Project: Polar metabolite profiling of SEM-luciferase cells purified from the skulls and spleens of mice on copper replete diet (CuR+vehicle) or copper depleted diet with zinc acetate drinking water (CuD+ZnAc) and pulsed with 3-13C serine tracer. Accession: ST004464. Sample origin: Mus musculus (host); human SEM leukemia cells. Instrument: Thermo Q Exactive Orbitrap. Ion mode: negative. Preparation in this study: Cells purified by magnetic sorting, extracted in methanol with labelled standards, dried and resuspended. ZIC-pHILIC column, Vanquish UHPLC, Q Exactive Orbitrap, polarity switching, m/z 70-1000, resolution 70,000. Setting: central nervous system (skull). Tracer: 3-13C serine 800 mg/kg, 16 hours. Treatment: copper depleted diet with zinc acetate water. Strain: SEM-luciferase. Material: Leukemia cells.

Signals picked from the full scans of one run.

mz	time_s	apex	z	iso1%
94.981	16	7.6e6	-	-
106.041	71	3.8e6	1	5
106.041	87	3.7e6	-	-
94.981	94	1.2e7	-	-
885.556	102	8.5e6	1	55
788.551	103	4.6e6	-	-
255.233	107	2.6e7	1	17
283.265	107	2.2e7	1	21
820.576	107	3.8e6	1	48
293.176	110	2.2e7	1	18
309.171	110	8.9e6	1	23
425.996	110	6.4e6	1	14
347.035	110	6.1e6	1	16
335.018	110	6.0e6	-	-
155.001	110	5.1e6	1	7
227.202	110	4.5e6	-	-
265.029	111	3.9e6	-	-
374.246	112	7.7e6	1	23
242.013	115	2.7e7	-	-
422.997	116	4.3e8	1	18
379.008	116	3.5e8	1	17
226.018	116	1.3e8	1	9
153.997	116	7.9e7	-	-
333.014	116	3.6e7	1	16
350.976	116	2.5e7	1	14
306.986	116	2.5e7	1	12
847.007	116	1.8e7	1	43
547.964	116	1.7e7	1	25
332.007	116	6.6e6	-	-
454.970	116	6.1e6	-	-
349.009	116	5.4e6	-	-
257.982	116	4.6e6	1	13
155.993	117	4.1e6	-	-
364.987	119	4.7e6	-	-
297.154	120	4.8e6	-	-
157.124	122	9.1e6	1	10
143.108	124	6.6e6	1	10
242.177	126	3.4e7	1	13
325.185	126	1.8e7	1	21
311.169	126	1.6e7	-	-
129.092	127	5.8e6	-	-
228.161	127	5.2e6	1	12
94.981	130	1.6e7	-	-
115.077	132	9.8e6	1	7
422.117	132	5.7e6	2	37
106.041	133	8.8e6	-	-
107.037	133	6.4e6	-	-
135.057	135	1.9e7	1	9
147.020	135	5.7e6	-	-
192.013	135	5.3e6	1	11
277.029	135	4.1e6	1	13
236.003	135	4.0e6	1	12
126.996	135	3.6e6	-	-
155.986	137	3.8e7	1	7
161.036	137	1.1e7	1	8
199.976	137	9.9e6	1	9
141.983	137	6.3e6	1	7
503.983	137	4.8e6	1	23
381.982	143	5.4e6	1	14
171.999	145	4.1e6	-	-
646.989	149	1.5e7	1	28
446.972	150	6.8e7	-	-
170.002	150	2.8e7	1	8
448.967	151	5.5e6	-	-
122.007	151	5.0e6	-	-
110.991	153	5.9e6	-	-
447.976	154	1.2e7	1	3
178.992	156	2.5e8	1	7
222.982	156	7.4e7	1	9
120.999	156	1.0e7	-	-
106.041	156	4.5e6	-	-
397.948	156	4.1e6	-	-
366.971	157	1.0e7	-	-
147.020	157	9.9e6	-	-
121.030	157	8.2e6	1	7
122.991	158	6.7e6	-	-
138.986	160	1.7e7	-	-
150.002	161	1.2e7	1	9
148.994	162	7.8e7	1	8
193.008	162	6.3e7	-	-
110.991	162	4.9e7	-	-
164.989	162	4.3e7	1	8
126.968	162	1.6e7	-	-
94.981	162	1.4e7	-	-
136.004	162	9.1e6	-	-
161.990	162	7.9e6	1	10
220.019	162	5.2e6	1	15
107.991	163	1.3e7	-	-
123.009	163	1.3e7	-	-
122.007	164	5.0e6	-	-
94.981	165	1.4e7	-	-
120.999	165	9.4e6	-	-
106.041	166	4.4e6	-	-
458.910	168	5.3e7	1	14
152.972	168	9.2e6	-	-
136.994	168	7.7e6	-	-
194.011	168	5.8e6	-	-
151.964	168	5.0e6	-	-
209.003	168	3.8e6	-	-
138.002	168	3.6e6	-	-
136.004	169	2.1e7	-	-
448.920	169	3.6e6	1	15
138.986	170	8.1e7	1	11
854.888	170	3.6e6	-	-
365.976	171	3.4e7	1	12
123.009	171	2.7e7	-	-
82.996	171	1.3e7	1	7
153.993	171	8.5e6	-	-
426.938	172	4.8e8	1	16
122.991	172	5.6e7	-	-
142.963	172	3.9e7	1	6
292.965	172	3.5e7	-	-
338.958	172	2.4e7	-	-
274.985	172	1.4e7	-	-
378.989	172	1.2e7	-	-
155.976	172	7.8e6	-	-
141.955	172	4.3e6	-	-
184.961	173	1.7e8	1	6
154.963	173	1.1e8	1	7
228.951	173	6.8e7	1	6
126.968	173	4.3e7	1	6
382.948	173	1.7e7	1	14
114.968	173	1.6e7	-	-
170.958	173	1.6e7	1	9
381.971	173	1.4e7	1	15
289.954	173	1.2e7	1	13
150.986	173	4.6e6	-	-
212.965	173	4.6e6	2	24
229.959	175	1.4e7	-	-
153.007	175	8.0e6	-	-
200.956	175	5.9e6	-	-
167.989	175	5.4e6	-	-
294.961	175	5.3e6	-	-
113.960	175	4.6e6	-	-
108.975	175	4.6e6	-	-
92.014	175	4.2e6	-	-
290.980	175	3.6e6	-	-
410.961	176	2.8e7	1	17
107.991	176	2.5e7	1	11
416.948	176	8.0e6	-	-
261.959	176	4.1e6	-	-
138.968	176	3.7e6	-	-
152.989	177	1.8e8	1	4
124.994	177	2.0e7	-	-
319.970	177	1.6e7	-	-
293.969	177	5.9e6	-	-
106.996	177	5.6e6	-	-
618.957	177	3.9e6	-	-
291.957	178	7.3e6	-	-
111.994	179	1.1e7	-	-
824.911	179	3.6e6	-	-
140.982	181	1.6e7	-	-
84.975	181	3.9e6	-	-
148.994	183	2.2e7	-	-
822.914	183	1.6e7	1	36
168.984	184	3.2e7	-	-
153.993	184	1.0e7	-	-
812.924	185	1.1e7	-	-
258.094	185	5.4e6	-	-
122.991	186	7.6e7	-	-
152.989	188	2.0e8	1	6
110.991	188	1.8e8	1	6
139.989	188	3.8e7	-	-
185.969	188	8.6e6	-	-
123.986	188	4.8e6	-	-
813.926	188	4.5e6	-	-
275.980	189	8.5e7	-	-
107.991	189	2.4e7	-	-
230.982	189	1.5e7	-	-
153.992	189	1.2e7	-	-
124.987	189	4.5e6	-	-
135.986	191	9.6e6	-	-
520.964	191	3.7e6	-	-
170.995	192	1.6e7	-	-
197.977	192	7.0e6	-	-
242.982	193	2.7e7	-	-
232.993	193	5.6e6	-	-
154.997	193	4.9e6	-	-
235.978	193	4.8e6	-	-
236.969	193	4.3e6	-	-
352.972	194	2.7e7	-	-
197.481	194	9.4e6	2	31
164.018	194	7.3e6	-	-
257.956	194	3.8e6	-	-
94.996	194	3.8e6	-	-
87.885	195	1.3e7	-	-
277.976	195	9.8e6	-	-
258.004	195	5.9e6	-	-
257.994	196	1.9e7	-	-
198.002	196	5.0e6	-	-
171.988	197	1.3e7	-	-
170.010	197	4.2e6	-	-
205.987	199	4.5e7	1	13
111.994	199	1.1e7	-	-
129.020	199	8.9e6	-	-
234.985	199	6.2e6	-	-
174.002	199	5.5e6	-	-
226.009	199	4.3e6	-	-
395.176	199	3.7e6	-	-
275.973	200	8.8e6	-	-
126.986	200	4.1e6	-	-
138.986	201	5.6e8	1	7
197.987	201	2.2e8	-	-
273.977	201	8.3e7	-	-
230.990	201	3.4e7	-	-
225.997	201	5.4e6	-	-
174.984	201	5.2e6	-	-
350.976	202	2.9e8	-	-
231.990	202	3.8e7	-	-
245.982	202	2.4e7	-	-
243.985	202	3.7e6	-	-
257.982	203	4.0e9	1	14
169.992	203	2.2e8	-	-
217.987	203	2.5e7	-	-
203.995	203	1.1e7	-	-
123.994	203	6.7e6	-	-
353.975	203	5.2e6	-	-
188.984	203	4.9e6	-	-
212.018	203	4.5e6	-	-
201.992	204	9.9e6	-	-
177.979	204	6.3e6	-	-
307.004	204	4.0e6	-	-
184.023	205	4.0e6	-	-
351.980	208	4.3e7	-	-
139.986	208	5.6e6	-	-
259.970	208	5.1e6	-	-
208.974	208	4.9e6	-	-
110.991	209	1.5e8	-	-
122.991	209	6.8e7	-	-
257.968	209	3.0e7	-	-
154.985	209	1.1e7	-	-
261.974	210	1.0e7	-	-
218.990	210	4.3e6	-	-
124.994	211	1.3e7	-	-
244.974	211	1.3e7	-	-
394.988	211	1.1e7	-	-
257.868	211	7.5e6	-	-
394.751	211	4.2e6	-	-
257.996	212	2.7e7	-	-
205.974	212	5.0e6	-	-
232.974	214	5.2e7	-	-
200.018	214	3.3e7	-	-
257.971	214	2.7e7	-	-
199.010	214	2.5e7	-	-
162.002	214	7.6e6	-	-
214.987	214	5.7e6	-	-
228.997	215	8.4e6	-	-
352.981	215	5.8e6	-	-
260.981	217	4.9e7	-	-
258.094	217	6.6e6	-	-
232.986	217	5.1e6	-	-
395.182	217	4.2e6	-	-
151.981	218	1.0e7	-	-
234.970	218	6.5e6	-	-
262.989	218	3.9e6	-	-
229.987	220	2.3e8	-	-
110.991	220	1.4e8	-	-
139.989	220	3.7e7	-	-
138.020	220	3.6e7	-	-
106.996	220	1.4e7	-	-
199.983	220	1.2e7	-	-
791.018	220	5.2e6	-	-
204.979	224	1.3e7	-	-
278.984	225	4.9e6	-	-
277.990	226	5.5e6	-	-
164.072	228	3.9e6	-	-
233.982	230	3.7e7	-	-
215.995	230	1.1e7	-	-
308.991	230	1.1e7	-	-
395.175	230	4.3e6	-	-
140.982	231	2.6e7	-	-
216.979	231	1.5e7	-	-
274.980	231	1.3e7	-	-
151.981	231	9.5e6	-	-
277.996	231	8.3e6	-	-
189.992	231	7.1e6	-	-
139.989	232	3.5e7	1	8
260.969	232	6.3e6	-	-
261.990	232	4.3e6	-	-
172.023	235	1.3e7	-	-
123.999	236	1.3e7	-	-
382.966	236	4.5e6	-	-
87.885	238	2.6e7	-	-
87.883	238	1.7e7	-	-
154.985	238	8.8e6	-	-
305.971	238	7.4e6	-	-
246.985	238	4.0e6	-	-
232.986	238	3.6e6	-	-
213.992	239	1.9e7	-	-
171.015	239	7.9e6	-	-
226.009	239	5.0e6	-	-
795.940	240	7.3e6	-	-
134.007	240	5.8e6	-	-
398.957	241	7.6e6	-	-
233.977	241	5.2e6	-	-
261.996	242	8.2e6	-	-
153.993	242	8.2e6	-	-
174.984	242	4.7e6	-	-
261.981	243	3.1e7	-	-
258.091	243	6.6e6	-	-
200.014	243	4.6e6	-	-
173.007	243	3.7e6	-	-
196.979	246	6.6e7	1	5
394.752	246	4.1e6	-	-
276.988	247	4.7e7	-	-
260.993	247	3.7e7	-	-
198.990	249	2.0e7	-	-
256.974	249	6.2e6	-	-
201.021	249	5.8e6	-	-
262.989	249	4.2e6	-	-
138.992	249	4.0e6	-	-
153.997	250	5.2e8	-	-
155.993	250	2.8e7	-	-
257.964	250	1.2e7	-	-
398.968	250	6.3e6	-	-
306.986	251	7.5e8	1	12
139.989	251	3.7e7	-	-
257.873	251	6.2e6	-	-
395.182	251	4.2e6	-	-
138.980	251	4.0e6	-	-
128.036	251	3.8e6	-	-
124.994	253	1.1e7	-	-
309.985	253	9.8e6	-	-
154.985	253	8.4e6	-	-
394.924	253	4.6e6	-	-
396.961	254	2.9e8	-	-
394.945	254	2.2e7	-	-
257.960	254	5.7e6	-	-
394.939	255	2.4e7	-	-
306.968	255	6.3e6	-	-
790.866	255	4.6e6	-	-
175.010	256	7.1e6	-	-
227.005	257	2.7e7	-	-
257.869	257	6.9e6	-	-
394.758	257	4.9e6	-	-
306.971	258	4.9e6	-	-
87.883	259	2.3e7	-	-
308.982	261	6.8e7	-	-
394.988	261	1.5e7	-	-
87.995	261	6.0e6	-	-
794.940	262	2.7e7	-	-
321.986	262	4.7e6	-	-
88.105	262	4.3e6	-	-
87.997	263	1.0e7	-	-
394.966	264	3.5e9	1	16
790.943	264	1.0e9	1	34
110.991	264	1.3e8	-	-
397.964	264	4.6e7	-	-
212.984	264	7.7e6	-	-
154.997	264	5.6e6	-	-
307.004	264	4.7e6	-	-
87.885	265	3.7e7	-	-
155.000	265	3.6e7	1	10
98.743	265	6.0e6	-	-
304.979	266	1.1e7	-	-
228.979	269	7.3e6	-	-
232.986	270	3.8e6	-	-
301.012	271	1.2e7	-	-
258.004	271	5.1e6	-	-
258.000	272	1.1e7	-	-
201.002	272	1.1e7	-	-
262.984	272	4.6e6	-	-
202.987	272	4.1e6	-	-
303.975	273	7.0e7	-	-
260.988	273	4.3e7	-	-
231.983	273	2.4e7	-	-
124.994	273	1.1e7	-	-
153.993	273	6.5e6	-	-
120.999	273	3.8e6	-	-
139.989	274	3.5e7	-	-
228.013	274	3.2e7	1	12
272.003	276	1.0e7	-	-
89.024	276	8.7e6	-	-
812.924	277	1.4e7	-	-
269.039	277	9.4e6	-	-
814.922	280	3.7e6	-	-
178.992	281	1.8e7	1	9
184.961	281	8.0e6	-	-
147.030	281	7.6e6	-	-
137.105	281	6.8e6	-	-
140.982	282	1.2e7	-	-
130.088	284	1.5e7	1	9
426.938	285	2.8e7	-	-
181.992	285	6.3e6	-	-
813.927	285	5.3e6	-	-
428.933	285	4.9e6	-	-
335.017	285	4.8e6	-	-
228.951	285	4.3e6	-	-
89.025	288	9.7e6	-	-
427.941	292	4.6e6	-	-
110.991	297	4.1e7	-	-
89.025	297	1.2e7	-	-
148.044	297	8.7e6	-	-
245.039	299	3.6e6	-	-
416.948	301	8.5e6	1	23
203.083	302	6.1e6	1	14
759.974	303	4.2e6	-	-
89.025	305	1.2e7	-	-
87.885	308	8.6e6	-	-
110.991	309	3.0e7	-	-
